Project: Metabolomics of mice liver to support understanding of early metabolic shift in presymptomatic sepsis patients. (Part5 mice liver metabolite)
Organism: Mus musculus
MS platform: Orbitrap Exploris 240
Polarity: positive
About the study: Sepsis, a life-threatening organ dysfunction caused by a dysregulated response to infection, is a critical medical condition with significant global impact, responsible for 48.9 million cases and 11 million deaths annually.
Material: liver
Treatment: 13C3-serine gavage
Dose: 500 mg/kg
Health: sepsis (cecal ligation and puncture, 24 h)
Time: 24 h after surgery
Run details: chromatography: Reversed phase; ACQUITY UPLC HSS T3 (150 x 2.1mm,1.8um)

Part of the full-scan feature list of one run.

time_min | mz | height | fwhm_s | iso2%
1.81 | 73.969 | 3.1e5 | 16 | -
1.81 | 324.059 | 1.9e5 | 3 | -
1.82 | 253.129 | 8.9e5 | 3 | -
1.83 | 73.084 | 7.6e5 | 3 | -
1.83 | 218.011 | 7.0e5 | 3 | -
1.83 | 363.151 | 5.5e5 | 3 | -
1.83 | 289.085 | 4.8e5 | 3 | -
1.83 | 405.156 | 4.5e5 | 3 | -
1.83 | 176.164 | 4.2e5 | 3 | -
1.83 | 406.163 | 3.8e5 | 3 | -
1.83 | 101.060 | 2.6e5 | 3 | -
1.83 | 389.104 | 2.5e5 | 3 | -
1.85 | 177.087 | 1.7e6 | 3 | -
1.85 | 212.103 | 2.6e5 | 3 | -
1.85 | 199.069 | 1.9e5 | 3 | -
1.85 | 317.193 | 1.8e5 | 3 | -
1.87 | 144.048 | 1.1e6 | 2 | -
1.87 | 418.157 | 5.8e5 | 5 | -
1.87 | 104.071 | 5.7e5 | 3 | -
1.87 | 347.204 | 4.5e5 | 3 | -
1.87 | 287.117 | 4.5e5 | 3 | -
1.87 | 684.256 | 3.6e5 | 2 | 14
1.87 | 667.229 | 3.0e5 | 2 | 15
1.87 | 123.075 | 1.8e5 | 2 | -
1.88 | 222.112 | 9.8e5 | 6 | -
1.88 | 260.172 | 7.0e5 | 3 | -
1.88 | 289.187 | 3.6e5 | 3 | -
1.88 | 74.096 | 3.0e5 | 35 | -
1.88 | 305.182 | 2.8e5 | 3 | -
1.89 | 89.964 | 5.2e5 | 6 | -
1.89 | 255.145 | 4.2e5 | 3 | -
1.89 | 207.098 | 3.7e5 | 3 | -
1.89 | 245.113 | 3.5e5 | 3 | -
1.89 | 167.091 | 3.2e5 | 17 | -
1.89 | 383.105 | 3.0e5 | 3 | -
1.89 | 132.958 | 2.6e5 | 44 | -
1.89 | 256.275 | 2.6e5 | 3 | -
1.90 | 180.069 | 7.2e5 | 3 | -
1.90 | 88.039 | 2.6e5 | 3 | -
1.91 | 134.081 | 7.6e5 | 3 | -
1.91 | 241.130 | 3.2e5 | 3 | -
1.91 | 174.087 | 2.6e5 | 3 | -
1.91 | 185.128 | 2.5e5 | 5 | -
1.91 | 369.250 | 2.2e5 | 6 | -
1.91 | 72.044 | 2.2e5 | 3 | -
1.92 | 176.103 | 1.7e6 | 3 | -
1.92 | 84.044 | 1.4e6 | 3 | -
1.92 | 216.098 | 4.4e5 | 3 | -
1.92 | 235.092 | 2.9e5 | 3 | -
1.93 | 130.086 | 4.9e5 | 3 | -
1.93 | 184.058 | 1.9e5 | 3 | -
1.95 | 76.039 | 4.5e5 | 3 | -
1.95 | 78.046 | 1.9e5 | 3 | -
1.96 | 163.060 | 1.7e6 | 3 | 2
1.96 | 85.028 | 1.6e6 | 3 | -
1.96 | 173.092 | 8.9e5 | 3 | 3
1.96 | 246.181 | 8.6e5 | 3 | -
1.96 | 195.086 | 8.3e5 | 3 | -
1.96 | 127.039 | 7.0e5 | 3 | -
1.96 | 295.011 | 5.6e5 | 3 | 12
1.96 | 233.042 | 5.0e5 | 4 | -
1.96 | 97.028 | 4.2e5 | 3 | -
1.96 | 203.103 | 2.2e5 | 12 | -
1.96 | 215.123 | 1.9e5 | 3 | -
1.97 | 333.213 | 6.8e5 | 3 | -
1.97 | 276.167 | 2.9e5 | 3 | -
1.99 | 272.172 | 3.9e5 | 4 | -
1.99 | 260.124 | 1.8e5 | 4 | -
2.00 | 130.086 | 1.3e6 | 4 | -
2.00 | 205.101 | 1.9e5 | 3 | -
2.02 | 212.103 | 5.4e5 | 4 | -
2.02 | 259.092 | 3.8e5 | 4 | -
2.04 | 264.873 | 1.9e5 | 7 | -
2.05 | 418.157 | 6.1e5 | 16 | -
2.05 | 69.045 | 3.8e5 | 17 | -
2.05 | 186.112 | 2.6e5 | 4 | -
2.07 | 162.076 | 1.8e6 | 4 | -
2.07 | 172.060 | 1.4e6 | 4 | -
2.07 | 144.066 | 1.1e6 | 4 | -
2.07 | 130.050 | 1.0e6 | 4 | -
2.07 | 211.069 | 5.8e5 | 4 | -
2.07 | 171.076 | 2.8e5 | 4 | -
2.07 | 262.176 | 2.3e5 | 4 | -
2.07 | 102.055 | 1.8e5 | 4 | -
2.08 | 232.165 | 2.0e6 | 4 | -
2.08 | 303.203 | 2.1e5 | 4 | -
2.09 | 190.964 | 8.5e5 | 4 | 4
2.09 | 162.969 | 2.1e5 | 4 | -
2.09 | 144.958 | 1.8e5 | 4 | -
2.10 | 89.964 | 6.1e5 | 11 | -
2.11 | 233.113 | 1.8e6 | 4 | -
2.12 | 264.101 | 3.5e5 | 3 | -
2.12 | 361.219 | 2.6e5 | 4 | -
2.14 | 73.969 | 3.0e5 | 12 | -
2.15 | 101.060 | 1.9e6 | 4 | -
2.16 | 230.113 | 4.3e5 | 4 | -
2.16 | 113.060 | 1.8e5 | 55 | -
2.17 | 189.123 | 6.5e5 | 4 | -
2.18 | 69.045 | 3.9e5 | 18 | -
2.20 | 201.123 | 2.2e5 | 4 | -
2.21 | 72.081 | 1.9e5 | 5 | -
2.22 | 246.156 | 3.6e5 | 5 | 5
2.25 | 457.169 | 2.0e5 | 5 | 9
2.28 | 158.118 | 2.0e6 | 4 | -
2.28 | 186.112 | 3.0e5 | 4 | -
2.32 | 73.969 | 2.4e5 | 10 | -
2.33 | 249.983 | 3.5e5 | 4 | 8
2.33 | 353.029 | 3.2e5 | 3 | -
2.33 | 102.055 | 2.6e5 | 4 | -
2.34 | 333.188 | 3.0e5 | 5 | -
2.37 | 132.102 | 6.4e5 | 4 | -
2.39 | 89.964 | 7.1e5 | 20 | -
2.39 | 237.090 | 3.4e5 | 4 | -
2.41 | 274.187 | 1.8e6 | 4 | -
2.41 | 73.969 | 2.4e5 | 5 | -
2.43 | 117.959 | 1.6e6 | 151 | -
2.43 | 260.160 | 3.1e5 | 4 | -
2.44 | 123.055 | 4.2e5 | 3 | -
2.44 | 257.247 | 1.8e5 | 289 | -
2.45 | 118.086 | 9.0e5 | 3 | -
2.45 | 145.049 | 7.9e5 | 4 | -
2.45 | 85.028 | 6.6e5 | 4 | -
2.45 | 80.049 | 6.5e5 | 13 | -
2.45 | 205.121 | 2.8e5 | 3 | -
2.48 | 161.092 | 1.4e6 | 4 | 4
2.48 | 260.197 | 1.1e6 | 4 | -
2.48 | 73.969 | 3.0e5 | 10 | -
2.48 | 90.055 | 2.9e5 | 4 | -
2.48 | 183.074 | 2.1e5 | 4 | -
2.49 | 113.034 | 1.8e5 | 2 | -
2.52 | 276.101 | 5.1e5 | 5 | 5
2.54 | 276.167 | 5.0e5 | 5 | -
2.54 | 114.091 | 1.9e5 | 12 | -
2.59 | 191.103 | 4.5e5 | 4 | -
2.59 | 120.066 | 2.1e5 | 4 | -
2.60 | 218.113 | 1.1e6 | 4 | 6
2.60 | 200.103 | 9.4e5 | 4 | 4
2.60 | 201.087 | 8.1e5 | 4 | 4
2.62 | 84.044 | 2.0e6 | 4 | 1
2.62 | 73.969 | 2.8e5 | 3 | -
2.62 | 265.122 | 2.4e5 | 4 | -
2.62 | 229.975 | 2.2e5 | 4 | 7
2.65 | 306.159 | 8.1e5 | 5 | 5
2.65 | 269.161 | 5.1e5 | 5 | -
2.69 | 146.118 | 3.9e5 | 4 | -
2.73 | 229.155 | 2.2e5 | 6 | -
2.74 | 114.091 | 1.8e5 | 74 | -
2.77 | 269.161 | 7.7e5 | 4 | -
2.78 | 114.055 | 1.2e6 | 5 | -
2.79 | 217.129 | 2.0e5 | 5 | -
2.82 | 146.092 | 8.5e5 | 4 | -
2.84 | 187.058 | 9.9e5 | 5 | -
2.84 | 133.050 | 8.0e5 | 5 | -
2.84 | 150.076 | 6.4e5 | 5 | -
2.84 | 80.049 | 5.6e5 | 21 | -
2.84 | 73.969 | 2.6e5 | 69 | -
2.84 | 115.039 | 2.4e5 | 5 | -
2.84 | 85.028 | 2.0e5 | 5 | -
2.86 | 248.124 | 6.4e5 | 6 | 2
2.92 | 310.176 | 1.9e5 | 5 | -
2.96 | 265.085 | 2.4e5 | 5 | -
3.08 | 72.081 | 5.1e5 | 5 | -
3.11 | 204.087 | 1.8e5 | 5 | -
3.17 | 212.113 | 7.9e5 | 5 | -
3.17 | 163.060 | 5.2e5 | 5 | 2
3.17 | 217.068 | 3.7e5 | 4 | -
3.17 | 162.076 | 2.1e5 | 5 | -
3.24 | 306.159 | 4.1e5 | 5 | 5
3.26 | 263.889 | 2.4e5 | 100 | -
3.27 | 89.964 | 8.1e5 | 96 | -
3.28 | 203.139 | 3.3e5 | 5 | -
3.29 | 191.103 | 8.4e5 | 4 | 4
3.30 | 112.050 | 7.3e5 | 2 | -
3.33 | 139.050 | 1.2e6 | 5 | -
3.33 | 112.051 | 1.0e6 | 4 | -
3.33 | 244.093 | 5.8e5 | 5 | -
3.33 | 278.117 | 4.3e5 | 5 | 5
3.37 | 251.106 | 7.1e5 | 5 | 4
3.38 | 286.122 | 4.0e5 | 6 | 5
3.43 | 275.160 | 3.0e5 | 5 | -
3.44 | 135.969 | 4.3e5 | 99 | -
3.44 | 264.873 | 2.9e5 | 109 | -
3.47 | 190.119 | 2.7e5 | 5 | -
3.48 | 246.145 | 5.8e5 | 5 | -
3.52 | 201.087 | 3.5e5 | 5 | -
3.54 | 175.108 | 7.1e5 | 5 | 2
3.54 | 205.118 | 2.7e5 | 4 | -
3.54 | 72.081 | 2.6e5 | 6 | -
3.56 | 107.070 | 2.1e5 | 6 | -
3.60 | 221.113 | 2.9e5 | 4 | -
3.62 | 212.053 | 8.9e5 | 4 | -
3.62 | 148.060 | 4.7e5 | 4 | -
3.62 | 144.066 | 3.1e5 | 5 | -
3.68 | 136.062 | 3.7e5 | 6 | -
3.77 | 246.145 | 1.3e6 | 5 | -
3.77 | 208.653 | 2.3e5 | 7 | -
3.78 | 86.096 | 8.3e5 | 2 | -
3.83 | 232.027 | 3.5e5 | 5 | 10
3.83 | 69.070 | 2.2e5 | 5 | -
3.84 | 116.107 | 3.8e5 | 6 | -
